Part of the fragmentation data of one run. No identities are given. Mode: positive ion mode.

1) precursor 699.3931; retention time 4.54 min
large (above 30% of base peak): 201.1238; 229.1191; 229.1550; 358.1619. medium (5-30%): 86.0958; 230.1589; 243.1354; 342.2398; 359.1643; 471.2466.

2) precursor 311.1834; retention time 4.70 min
large (above 30% of base peak): 311.1831. medium (5-30%): 110.0724; 123.1162; 129.1045; 145.1017; 153.1495; 236.1669; 291.1609; 309.1704; 309.2507.

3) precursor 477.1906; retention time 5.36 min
large (above 30% of base peak): 142.9388. medium (5-30%): 144.9337; 160.9488; 275.2380; 303.2329; 357.2417; 477.1897. small (below 5%): 161.1348; 163.1133; 358.2456.

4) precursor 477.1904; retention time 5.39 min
large (above 30% of base peak): 142.9386. medium (5-30%): 303.2323; 357.2415; 477.1906. small (below 5%): 144.9344; 160.9488; 275.2390; 358.2435; 475.1838; 475.3205.

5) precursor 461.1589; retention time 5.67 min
large (above 30% of base peak): 142.9386. medium (5-30%): 144.9359; 341.2104; 381.2011; 382.2080; 461.1573. small (below 5%): 160.9514; 184.0721; 342.2115; 363.1927.

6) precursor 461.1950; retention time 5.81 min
large (above 30% of base peak): 142.9389. medium (5-30%): 144.9344; 158.0914; 341.2067; 459.2635; 459.3384; 461.1887. small (below 5%): 84.0439; 161.1327; 175.1203.

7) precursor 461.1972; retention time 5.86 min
large (above 30% of base peak): 142.9389; 379.1866; 380.1938. medium (5-30%): 144.9372; 158.0904; 175.1188; 403.2339; 459.1453; 459.3291; 461.1982.

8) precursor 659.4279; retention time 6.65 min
large (above 30% of base peak): 659.4283. small (below 5%): 155.0114; 311.2580; 327.1930; 328.1934; 335.2601; 641.4188; 642.4285; 656.4027; 657.4102.

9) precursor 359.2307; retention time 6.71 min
large (above 30% of base peak): 359.2296. medium (5-30%): 102.9511; 104.9676; 122.9789; 282.2856. small (below 5%): 83.0854; 100.9372; 264.2715; 340.3576; 357.2067.

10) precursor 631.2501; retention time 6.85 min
large (above 30% of base peak): 221.0043; 455.2177; 456.2209; 631.2490. medium (5-30%): 116.9905; 375.2499. small (below 5%): 104.9914; 222.0070; 445.2670; 457.2231.

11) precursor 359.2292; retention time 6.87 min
large (above 30% of base peak): 359.2297. medium (5-30%): 104.9686; 122.9781. small (below 5%): 102.9532.

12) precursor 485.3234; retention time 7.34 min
large (above 30% of base peak): 313.2744. medium (5-30%): 98.9834; 155.0105; 314.2780; 485.3240. small (below 5%): 85.1005; 173.0216; 203.0329; 239.2374; 315.2803.

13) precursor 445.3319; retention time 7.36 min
large (above 30% of base peak): 135.0442; 137.0580; 142.9382; 163.0387; 175.0759; 191.1072. medium (5-30%): 149.0605; 163.0756; 177.0916; 221.0800.

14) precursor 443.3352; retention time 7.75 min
large (above 30% of base peak): 443.3351. medium (5-30%): 423.2231. small (below 5%): 140.0675; 323.1969; 327.2915; 424.2303.

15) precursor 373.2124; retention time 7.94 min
large (above 30% of base peak): 373.2123. small (below 5%): 372.2518.

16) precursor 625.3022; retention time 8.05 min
large (above 30% of base peak): 622.0283; 625.3022. medium (5-30%): 540.0051; 552.2726; 558.0173; 565.2794; 623.0308. small (below 5%): 475.9932; 477.9891; 566.2872.

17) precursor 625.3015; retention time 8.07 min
large (above 30% of base peak): 622.0281; 625.3013. medium (5-30%): 477.9901; 540.0048; 552.2724; 565.2800; 566.2861; 623.0320. small (below 5%): 553.2755; 558.0183.

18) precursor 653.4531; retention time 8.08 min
large (above 30% of base peak): 349.2116. medium (5-30%): 325.2130; 350.2169; 651.3680. small (below 5%): 347.1985; 348.2027; 373.2144.

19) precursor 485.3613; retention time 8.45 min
large (above 30% of base peak): 465.2349; 483.2457. medium (5-30%): 124.9372; 142.9466; 240.2350; 466.2400; 467.2475; 485.3593. small (below 5%): 139.0395; 155.0096.

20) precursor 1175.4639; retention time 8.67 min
large (above 30% of base peak): 587.2294; 588.2324; 589.2441. medium (5-30%): 590.2473. small (below 5%): 591.2507.

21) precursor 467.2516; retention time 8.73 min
large (above 30% of base peak): 124.9368; 449.2406; 467.2537. medium (5-30%): 141.9380; 142.9484; 155.0100; 450.2455; 451.2583. small (below 5%): 196.9589; 447.3851.

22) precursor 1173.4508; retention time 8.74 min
large (above 30% of base peak): 587.2288; 588.2319; 589.2437. medium (5-30%): 590.2473. small (below 5%): 591.2518.

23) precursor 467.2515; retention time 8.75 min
large (above 30% of base peak): 124.9372; 449.2425; 467.2516. medium (5-30%): 142.9473; 155.0109; 182.9783; 450.2440; 451.2584. small (below 5%): 141.9412; 447.3796.

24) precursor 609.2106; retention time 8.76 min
large (above 30% of base peak): 502.2284; 606.2407; 607.4133; 609.2120. medium (5-30%): 200.9527; 445.2682; 449.2433; 467.2533; 533.2021; 607.2588.

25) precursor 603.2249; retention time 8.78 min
large (above 30% of base peak): 499.2130; 500.2203; 501.2296; 603.2234. medium (5-30%): 473.2295; 489.2326; 502.2325; 544.2168; 546.2245; 557.1528.

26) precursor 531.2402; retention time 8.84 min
large (above 30% of base peak): 435.2553; 447.2173; 455.2158; 507.2764; 531.2390. medium (5-30%): 433.2017; 434.2477; 461.2362; 506.2312; 508.2786.

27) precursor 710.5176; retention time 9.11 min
large (above 30% of base peak): 710.5182. small (below 5%): 709.3860; 709.4725; 710.4156.

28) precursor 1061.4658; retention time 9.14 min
large (above 30% of base peak): 529.2241; 531.2393; 532.2434. medium (5-30%): 530.2269; 533.2455.

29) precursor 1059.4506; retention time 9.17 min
large (above 30% of base peak): 529.2244; 530.2278; 531.2389. medium (5-30%): 532.2428. small (below 5%): 533.2463.

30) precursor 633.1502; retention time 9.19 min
large (above 30% of base peak): 633.1507. medium (5-30%): 145.0488; 631.4433. small (below 5%): 184.8906; 573.1832.

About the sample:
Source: Kyphosus hawaiiensis
Instrument: maXis
Preparation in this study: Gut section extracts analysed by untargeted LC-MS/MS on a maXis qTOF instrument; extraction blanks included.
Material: gut (foregut or midgut)
Setting: wild-caught
Treatment: wild diet
Data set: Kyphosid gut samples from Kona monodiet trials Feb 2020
